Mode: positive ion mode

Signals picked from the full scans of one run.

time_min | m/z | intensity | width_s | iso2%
15.65 | 337.272 | 2.5e1 | 12 | -
15.65 | 621.435 | 2.4e1 | 10 | -
15.66 | 648.644 | 6.4e1 | 16 | -
15.66 | 522.501 | 4.9e1 | 11 | -
15.66 | 582.592 | 4.7e1 | 18 | -
15.66 | 406.334 | 4.5e1 | 7 | -
15.66 | 186.979 | 3.9e1 | 6 | -
15.66 | 612.643 | 2.7e1 | 5 | -
15.66 | 470.465 | 2.6e1 | 5 | -
15.66 | 704.719 | 2.2e1 | 3 | -
15.66 | 712.671 | 2.1e1 | 6 | -
15.67 | 564.552 | 7.8e1 | 4 | -
15.67 | 406.328 | 6.8e1 | 4 | -
15.67 | 531.399 | 5.0e1 | 4 | -
15.67 | 338.344 | 4.8e1 | 9 | -
15.67 | 628.574 | 4.2e1 | 14 | -
15.67 | 642.593 | 3.5e1 | 4 | -
15.67 | 577.545 | 3.4e1 | 3 | -
15.67 | 584.608 | 2.8e1 | 4 | -
15.67 | 687.659 | 2.1e1 | 4 | -
15.68 | 620.606 | 6.4e1 | 11 | -
15.68 | 664.676 | 5.6e1 | 3 | -
15.68 | 524.521 | 5.2e1 | 3 | -
15.68 | 534.502 | 4.8e1 | 18 | -
15.68 | 588.545 | 4.2e1 | 4 | -
15.68 | 532.478 | 3.7e1 | 5 | -
15.68 | 567.573 | 3.5e1 | 3 | -
15.68 | 528.544 | 2.7e1 | 3 | -
15.68 | 663.656 | 2.6e1 | 4 | -
15.68 | 555.560 | 2.3e1 | 4 | -
15.68 | 506.470 | 2.1e1 | 7 | -
15.69 | 561.526 | 2.7e1 | 5 | -
15.69 | 215.122 | 2.1e1 | 5 | -
15.69 | 441.296 | 2.1e1 | 3 | -
15.69 | 140.993 | 5.6e1 | 5 | -
15.69 | 646.621 | 5.4e1 | 11 | -
15.69 | 595.589 | 3.9e1 | 9 | -
15.69 | 612.497 | 2.4e1 | 5 | -
15.69 | 518.460 | 2.1e1 | 4 | -
15.70 | 529.358 | 4.1e1 | 4 | -
15.70 | 658.630 | 4.1e1 | 3 | -
15.70 | 674.653 | 3.7e1 | 3 | -
15.70 | 537.515 | 3.4e1 | 11 | -
15.70 | 115.965 | 3.3e1 | 10 | -
15.70 | 589.546 | 3.0e1 | 14 | -
15.70 | 690.696 | 2.8e1 | 3 | -
15.71 | 676.671 | 4.5e1 | 5 | -
15.71 | 245.881 | 2.6e1 | 7 | -
15.72 | 576.547 | 7.0e1 | 36 | -
15.72 | 938.600 | 5.2e1 | 7 | -
15.72 | 548.521 | 4.9e1 | 3 | -
15.72 | 706.679 | 3.2e1 | 3 | -
15.72 | 679.483 | 3.0e1 | 3 | -
15.73 | 580.574 | 7.7e1 | 6 | -
15.73 | 650.659 | 5.4e1 | 18 | -
15.73 | 631.591 | 3.3e1 | 9 | -
15.73 | 223.984 | 2.9e1 | 4 | -
15.73 | 482.470 | 2.7e1 | 5 | -
15.74 | 564.546 | 7.7e1 | 6 | -
15.74 | 602.555 | 6.5e1 | 10 | -
15.74 | 616.583 | 5.2e1 | 13 | -
15.74 | 660.638 | 4.6e1 | 5 | -
15.74 | 498.504 | 3.4e1 | 3 | -
15.74 | 563.527 | 3.0e1 | 3 | -
15.74 | 494.470 | 2.7e1 | 8 | -
15.74 | 575.534 | 2.6e1 | 7 | -
15.74 | 525.517 | 2.5e1 | 3 | -
15.74 | 138.979 | 2.3e1 | 14 | -
15.75 | 618.588 | 7.1e1 | 5 | -
15.75 | 538.529 | 6.9e1 | 22 | -
15.75 | 622.621 | 6.8e1 | 10 | -
15.75 | 365.268 | 6.7e1 | 7 | -
15.75 | 632.607 | 6.5e1 | 26 | -
15.75 | 548.514 | 5.0e1 | 3 | -
15.75 | 672.643 | 3.9e1 | 9 | -
15.75 | 600.553 | 3.7e1 | 6 | -
15.75 | 597.607 | 2.6e1 | 4 | -
15.75 | 554.565 | 7.4e1 | 20 | -
15.75 | 599.412 | 5.5e1 | 8 | -
15.75 | 540.549 | 5.4e1 | 9 | -
15.75 | 702.677 | 3.4e1 | 4 | -
15.75 | 700.664 | 2.9e1 | 14 | -
15.76 | 607.587 | 4.4e1 | 6 | -
15.76 | 637.641 | 3.9e1 | 17 | -
15.76 | 647.619 | 3.8e1 | 6 | -
15.76 | 971.594 | 3.5e1 | 6 | -
15.76 | 496.474 | 3.1e1 | 4 | -
15.76 | 663.657 | 3.1e1 | 4 | -
15.76 | 665.657 | 2.9e1 | 4 | -
15.76 | 601.428 | 2.9e1 | 4 | -
15.76 | 561.515 | 2.6e1 | 10 | -
15.76 | 484.489 | 2.5e1 | 9 | -
15.77 | 143.961 | 7.6e1 | 19 | -
15.77 | 679.472 | 7.1e1 | 3 | -
15.77 | 604.583 | 6.0e1 | 4 | -
15.77 | 406.330 | 4.9e1 | 5 | -
15.77 | 560.509 | 4.4e1 | 6 | -
15.77 | 600.402 | 4.3e1 | 4 | -
15.77 | 666.653 | 4.2e1 | 6 | -
15.77 | 243.882 | 3.7e1 | 7 | -
15.77 | 621.604 | 3.7e1 | 4 | -
15.77 | 971.617 | 3.0e1 | 4 | -
15.77 | 577.541 | 2.8e1 | 6 | -
15.77 | 675.668 | 2.8e1 | 3 | -
15.77 | 544.491 | 2.2e1 | 6 | -
15.78 | 354.193 | 7.6e1 | 4 | -
15.78 | 814.517 | 5.6e1 | 3 | -
15.78 | 978.584 | 4.4e1 | 6 | -
15.78 | 686.647 | 3.9e1 | 5 | -
15.78 | 667.439 | 3.6e1 | 5 | -
15.78 | 628.575 | 3.4e1 | 10 | -
15.78 | 688.663 | 3.1e1 | 3 | -
15.78 | 399.215 | 2.9e1 | 5 | -
15.78 | 535.500 | 2.8e1 | 6 | -
15.78 | 661.637 | 2.7e1 | 10 | -
15.79 | 604.576 | 6.7e1 | 15 | -
15.79 | 970.593 | 6.4e1 | 5 | -
15.79 | 522.505 | 5.1e1 | 7 | -
15.79 | 243.886 | 4.2e1 | 12 | -
15.79 | 553.548 | 4.2e1 | 11 | -
15.79 | 471.247 | 3.7e1 | 10 | -
15.79 | 804.545 | 3.5e1 | 7 | -
15.79 | 413.269 | 3.4e1 | 9 | -
15.79 | 691.438 | 2.6e1 | 4 | -
15.79 | 542.563 | 2.5e1 | 9 | -
15.79 | 767.463 | 2.4e1 | 6 | -
15.79 | 728.691 | 2.1e1 | 11 | -
15.80 | 591.567 | 4.4e1 | 5 | -
15.80 | 669.436 | 3.4e1 | 3 | -
15.80 | 558.502 | 3.1e1 | 6 | -
15.80 | 644.603 | 4.8e1 | 3 | -
15.80 | 529.364 | 4.7e1 | 5 | -
15.80 | 565.553 | 4.3e1 | 4 | -
15.80 | 581.580 | 4.1e1 | 17 | -
15.80 | 603.565 | 3.3e1 | 5 | -
15.80 | 524.407 | 3.0e1 | 4 | -
15.80 | 531.386 | 2.6e1 | 3 | -
15.80 | 706.731 | 2.6e1 | 7 | -
15.81 | 646.628 | 5.8e1 | 15 | -
15.81 | 782.563 | 5.6e1 | 18 | -
15.81 | 508.474 | 5.0e1 | 5 | -
15.81 | 666.674 | 4.0e1 | 10 | -
15.81 | 531.268 | 3.3e1 | 6 | -
15.81 | 537.524 | 3.2e1 | 6 | -
15.81 | 572.513 | 3.1e1 | 10 | -
15.81 | 471.336 | 2.5e1 | 6 | -
15.82 | 969.576 | 6.3e1 | 6 | -
15.82 | 588.549 | 5.5e1 | 7 | -
15.82 | 511.501 | 2.4e1 | 3 | -
15.83 | 678.689 | 3.9e1 | 10 | -
15.83 | 555.569 | 3.4e1 | 18 | -
15.83 | 690.682 | 3.3e1 | 9 | -
15.83 | 714.688 | 2.7e1 | 3 | -
15.83 | 600.561 | 2.6e1 | 4 | -
15.83 | 523.504 | 2.4e1 | 3 | -
15.83 | 659.626 | 2.3e1 | 7 | -
15.83 | 720.737 | 2.3e1 | 4 | -
15.84 | 634.625 | 6.6e1 | 40 | -
15.84 | 560.521 | 4.5e1 | 10 | -
15.84 | 551.536 | 3.4e1 | 4 | -
15.84 | 639.667 | 2.7e1 | 7 | -
15.84 | 528.541 | 2.7e1 | 5 | -
15.84 | 643.584 | 2.3e1 | 7 | -
15.85 | 976.575 | 5.6e1 | 5 | -
15.85 | 141.987 | 4.4e1 | 7 | -
15.85 | 546.507 | 3.8e1 | 8 | -
15.85 | 584.609 | 2.7e1 | 8 | -
15.86 | 622.625 | 8.1e1 | 6 | -
15.86 | 636.640 | 6.3e1 | 10 | -
15.86 | 624.635 | 6.0e1 | 13 | -
15.86 | 619.596 | 4.7e1 | 8 | -
15.86 | 674.656 | 4.7e1 | 10 | -
15.86 | 716.700 | 3.4e1 | 4 | -
15.86 | 688.676 | 3.2e1 | 4 | -
15.86 | 673.639 | 3.2e1 | 6 | -
15.86 | 601.546 | 2.2e1 | 6 | -
15.86 | 144.982 | 5.7e1 | 17 | -
15.86 | 524.519 | 5.1e1 | 3 | -
15.86 | 555.558 | 3.0e1 | 7 | -
15.86 | 656.616 | 2.9e1 | 5 | -
15.86 | 824.551 | 2.8e1 | 4 | -
15.86 | 142.990 | 2.5e1 | 24 | -
15.86 | 713.476 | 2.3e1 | 3 | -
15.87 | 608.605 | 8.3e1 | 21 | -
15.87 | 600.419 | 6.0e1 | 6 | -
15.87 | 633.418 | 3.8e1 | 3 | -
15.87 | 704.694 | 2.8e1 | 9 | -
15.87 | 544.478 | 2.1e1 | 3 | -
15.88 | 562.530 | 5.6e1 | 7 | -
15.88 | 600.411 | 5.4e1 | 3 | -
15.88 | 637.649 | 3.7e1 | 5 | -
15.88 | 663.652 | 3.4e1 | 10 | -
15.88 | 702.690 | 2.9e1 | 7 | -
15.88 | 541.556 | 2.4e1 | 5 | -
15.88 | 612.646 | 2.4e1 | 9 | -
15.88 | 738.482 | 2.3e1 | 4 | -
15.88 | 514.520 | 2.2e1 | 7 | -
15.89 | 485.342 | 5.7e1 | 13 | -
15.89 | 567.569 | 5.1e1 | 15 | -
15.89 | 563.528 | 4.0e1 | 3 | -
15.89 | 339.184 | 3.7e1 | 4 | -
15.89 | 704.710 | 3.1e1 | 6 | -
15.89 | 480.392 | 3.0e1 | 3 | -
15.89 | 611.623 | 2.9e1 | 7 | -
15.89 | 827.516 | 2.1e1 | 4 | -
15.90 | 537.513 | 3.4e1 | 15 | -
15.90 | 661.636 | 3.1e1 | 5 | -
15.90 | 482.467 | 2.8e1 | 6 | -
15.90 | 532.484 | 2.8e1 | 6 | -
15.90 | 542.570 | 2.5e1 | 5 | -
15.90 | 509.478 | 2.2e1 | 3 | -
15.90 | 691.431 | 2.2e1 | 4 | -
15.91 | 595.582 | 4.1e1 | 4 | -
15.91 | 103.957 | 3.0e1 | 23 | -
15.91 | 684.639 | 3.0e1 | 10 | -
15.91 | 787.462 | 2.8e1 | 4 | -
15.91 | 145.959 | 2.6e1 | 4 | -
15.91 | 383.280 | 2.4e1 | 4 | -
15.91 | 536.521 | 5.7e1 | 2 | -
15.91 | 540.548 | 5.7e1 | 2 | -
15.91 | 611.463 | 4.8e1 | 5 | -
15.91 | 534.491 | 4.6e1 | 7 | -
15.91 | 690.692 | 3.8e1 | 5 | -
15.91 | 577.541 | 3.6e1 | 9 | -
15.91 | 696.630 | 3.3e1 | 8 | -
15.91 | 494.462 | 3.1e1 | 5 | -
15.91 | 821.500 | 2.5e1 | 3 | -
15.91 | 738.469 | 2.3e1 | 6 | -
15.92 | 580.573 | 9.4e1 | 7 | -
15.92 | 592.576 | 9.0e1 | 27 | -
15.92 | 610.622 | 6.2e1 | 18 | -
15.92 | 617.578 | 3.4e1 | 7 | -
15.92 | 600.541 | 3.2e1 | 3 | -
15.92 | 583.601 | 2.9e1 | 3 | -
15.92 | 182.965 | 2.9e1 | 6 | -
15.92 | 611.635 | 2.9e1 | 4 | -
15.92 | 442.311 | 2.5e1 | 5 | -
15.92 | 699.650 | 2.1e1 | 7 | -
15.92 | 726.692 | 2.1e1 | 5 | -
15.93 | 566.562 | 9.1e1 | 41 | -
15.93 | 590.561 | 8.1e1 | 16 | -
15.93 | 662.654 | 6.5e1 | 19 | -
15.93 | 630.585 | 5.8e1 | 6 | -
15.93 | 611.474 | 5.8e1 | 7 | -
15.93 | 688.664 | 4.8e1 | 17 | -
15.93 | 553.550 | 4.4e1 | 6 | -
15.93 | 605.579 | 4.3e1 | 10 | -
15.93 | 673.633 | 2.8e1 | 4 | -
15.93 | 313.273 | 2.2e1 | 4 | -
15.94 | 660.642 | 6.1e1 | 8 | -
15.94 | 650.651 | 6.0e1 | 5 | -
15.94 | 562.536 | 5.8e1 | 2 | -
15.94 | 773.513 | 5.3e1 | 5 | -
15.94 | 581.585 | 4.5e1 | 7 | -
15.94 | 508.482 | 3.9e1 | 6 | -
15.94 | 546.499 | 3.8e1 | 13 | -
15.94 | 525.523 | 3.5e1 | 10 | -
15.94 | 603.567 | 3.3e1 | 4 | -
15.94 | 600.551 | 3.0e1 | 3 | -
15.94 | 675.649 | 2.8e1 | 4 | -
15.94 | 556.581 | 2.6e1 | 3 | -
15.94 | 226.950 | 2.1e1 | 4 | -
15.95 | 578.561 | 8.7e1 | 26 | -
15.95 | 441.311 | 7.8e1 | 12 | -
15.95 | 576.544 | 6.7e1 | 20 | -
15.95 | 184.985 | 5.8e1 | 15 | -
15.95 | 649.639 | 4.6e1 | 18 | -
15.95 | 637.639 | 4.5e1 | 4 | -
15.95 | 656.604 | 3.7e1 | 5 | -
15.95 | 808.550 | 2.5e1 | 9 | -
15.95 | 698.638 | 2.4e1 | 4 | -
15.95 | 464.397 | 2.4e1 | 6 | -
15.95 | 511.500 | 2.3e1 | 9 | -
15.96 | 604.575 | 8.8e1 | 6 | -
15.96 | 579.563 | 5.5e1 | 18 | -
15.96 | 565.547 | 4.7e1 | 19 | -
15.96 | 569.582 | 3.1e1 | 20 | -
15.96 | 686.658 | 3.0e1 | 13 | -
15.96 | 654.601 | 2.5e1 | 5 | -
15.96 | 598.629 | 2.3e1 | 7 | -
15.97 | 606.594 | 8.6e1 | 23 | -
15.97 | 591.565 | 4.6e1 | 9 | -
15.97 | 535.497 | 2.2e1 | 5 | -
15.97 | 664.675 | 5.4e1 | 5 | -
15.97 | 644.598 | 4.9e1 | 9 | -
15.97 | 619.586 | 3.9e1 | 3 | -
15.97 | 635.620 | 3.7e1 | 5 | -
15.97 | 583.587 | 2.8e1 | 5 | -
15.98 | 615.405 | 8.1e1 | 4 | -
15.98 | 624.643 | 5.5e1 | 8 | -
15.98 | 522.498 | 4.6e1 | 3 | -
15.98 | 650.424 | 2.8e1 | 3 | -
15.98 | 145.955 | 2.8e1 | 12 | -
15.99 | 616.408 | 8.9e1 | 3 | -
15.99 | 649.413 | 7.2e1 | 4 | -
15.99 | 524.513 | 5.7e1 | 10 | -
15.99 | 435.286 | 5.4e1 | 3 | -
15.99 | 397.289 | 5.2e1 | 11 | -
15.99 | 674.654 | 4.5e1 | 4 | -
15.99 | 937.589 | 2.1e1 | 4 | -
16.00 | 633.415 | 9.4e1 | 3 | -
16.00 | 574.528 | 4.6e1 | 12 | -
16.00 | 642.586 | 4.4e1 | 8 | -
16.00 | 631.399 | 3.7e1 | 3 | -
16.00 | 181.121 | 3.4e1 | 3 | -
16.00 | 575.528 | 2.9e1 | 3 | -
16.00 | 720.719 | 2.5e1 | 7 | -
16.01 | 550.531 | 7.3e1 | 37 | -
16.01 | 526.537 | 4.8e1 | 8 | -
16.01 | 510.497 | 4.4e1 | 4 | -
16.01 | 512.513 | 4.0e1 | 24 | -
16.01 | 698.661 | 3.1e1 | 5 | -
16.01 | 507.272 | 2.7e1 | 3 | -
16.01 | 718.696 | 2.7e1 | 6 | -
16.02 | 389.265 | 8.9e1 | 2 | -
16.02 | 648.638 | 7.1e1 | 14 | -
16.02 | 536.518 | 5.3e1 | 5 | -
16.02 | 641.586 | 4.4e1 | 4 | -
16.02 | 603.553 | 3.8e1 | 9 | -
16.02 | 621.416 | 2.6e1 | 5 | -
16.02 | 494.469 | 2.3e1 | 6 | -
16.02 | 311.931 | 7.6e1 | 3 | -
16.02 | 608.601 | 6.8e1 | 5 | -
16.02 | 562.526 | 5.1e1 | 5 | -
16.02 | 658.621 | 4.7e1 | 19 | -
16.02 | 678.689 | 4.3e1 | 6 | -
16.02 | 641.598 | 3.7e1 | 5 | -
16.02 | 542.560 | 2.8e1 | 10 | -
16.03 | 580.577 | 8.8e1 | 25 | -
16.03 | 310.731 | 8.0e1 | 3 | -
16.03 | 275.272 | 6.4e1 | 4 | -
16.03 | 548.515 | 5.6e1 | 28 | -
16.03 | 702.687 | 4.2e1 | 7 | -
16.03 | 579.570 | 4.1e1 | 5 | -
16.03 | 522.505 | 4.1e1 | 4 | -
16.04 | 604.572 | 8.4e1 | 3 | -
16.04 | 590.557 | 6.9e1 | 6 | -
16.04 | 901.532 | 4.7e1 | 4 | -
16.04 | 588.539 | 4.4e1 | 3 | -
16.04 | 645.607 | 3.8e1 | 14 | -
16.04 | 498.500 | 3.5e1 | 22 | -
16.04 | 427.299 | 3.4e1 | 3 | -
16.04 | 612.638 | 3.4e1 | 5 | -
16.04 | 704.702 | 3.2e1 | 8 | -
16.04 | 637.638 | 3.2e1 | 3 | -
16.04 | 626.648 | 2.9e1 | 4 | -
16.04 | 273.166 | 2.2e1 | 11 | -
16.05 | 646.622 | 5.9e1 | 22 | -
16.05 | 628.572 | 3.6e1 | 8 | -
16.05 | 617.582 | 3.1e1 | 4 | -
16.05 | 523.508 | 2.5e1 | 5 | -
16.05 | 482.472 | 2.3e1 | 4 | -
16.06 | 622.623 | 9.2e1 | 16 | -
16.06 | 618.588 | 7.2e1 | 5 | -
16.06 | 614.563 | 5.1e1 | 13 | -
16.06 | 660.636 | 5.0e1 | 7 | -
16.06 | 690.680 | 4.2e1 | 9 | -
16.06 | 611.632 | 3.7e1 | 6 | -
16.06 | 647.615 | 3.6e1 | 7 | -
16.06 | 643.596 | 3.4e1 | 8 | -
16.06 | 603.570 | 3.3e1 | 5 | -
16.06 | 693.708 | 3.2e1 | 3 | -
16.06 | 182.964 | 2.3e1 | 13 | -
16.06 | 544.487 | 2.3e1 | 6 | -
16.06 | 102.126 | 2.1e1 | 3 | -
16.07 | 552.546 | 7.9e1 | 53 | -
16.07 | 628.584 | 4.0e1 | 8 | -
16.07 | 591.576 | 3.7e1 | 4 | -
16.07 | 702.678 | 3.6e1 | 4 | -
16.07 | 656.603 | 3.5e1 | 3 | -
16.07 | 146.980 | 3.4e1 | 23 | -
16.07 | 496.484 | 2.8e1 | 6 | -
16.07 | 514.526 | 2.7e1 | 8 | -
16.07 | 471.339 | 2.5e1 | 4 | -
16.07 | 525.523 | 2.5e1 | 17 | -
16.08 | 538.533 | 7.2e1 | 11 | -
16.08 | 540.546 | 5.5e1 | 19 | -
16.08 | 586.531 | 3.2e1 | 4 | -
16.08 | 677.664 | 3.1e1 | 11 | -
16.08 | 675.661 | 2.8e1 | 8 | -
16.08 | 639.670 | 2.3e1 | 5 | -
16.08 | 564.546 | 8.3e1 | 68 | -
16.08 | 610.619 | 6.7e1 | 15 | -
16.08 | 554.567 | 6.4e1 | 5 | -
16.08 | 602.559 | 6.2e1 | 12 | -
16.08 | 536.510 | 6.2e1 | 4 | -
16.08 | 674.644 | 4.9e1 | 5 | -
16.08 | 663.650 | 4.0e1 | 8 | -
16.08 | 600.546 | 4.0e1 | 3 | -
16.08 | 561.515 | 2.9e1 | 4 | -
16.09 | 632.609 | 7.2e1 | 18 | -
16.09 | 568.585 | 5.8e1 | 6 | -
16.09 | 553.551 | 4.8e1 | 5 | -
16.09 | 583.599 | 3.8e1 | 6 | -
16.09 | 498.509 | 2.8e1 | 3 | -
16.10 | 441.305 | 3.7e1 | 3 | -
16.10 | 821.533 | 2.3e1 | 13 | -
16.10 | 521.480 | 2.2e1 | 5 | -
16.11 | 566.558 | 8.0e1 | 9 | -
16.11 | 596.607 | 6.9e1 | 28 | -
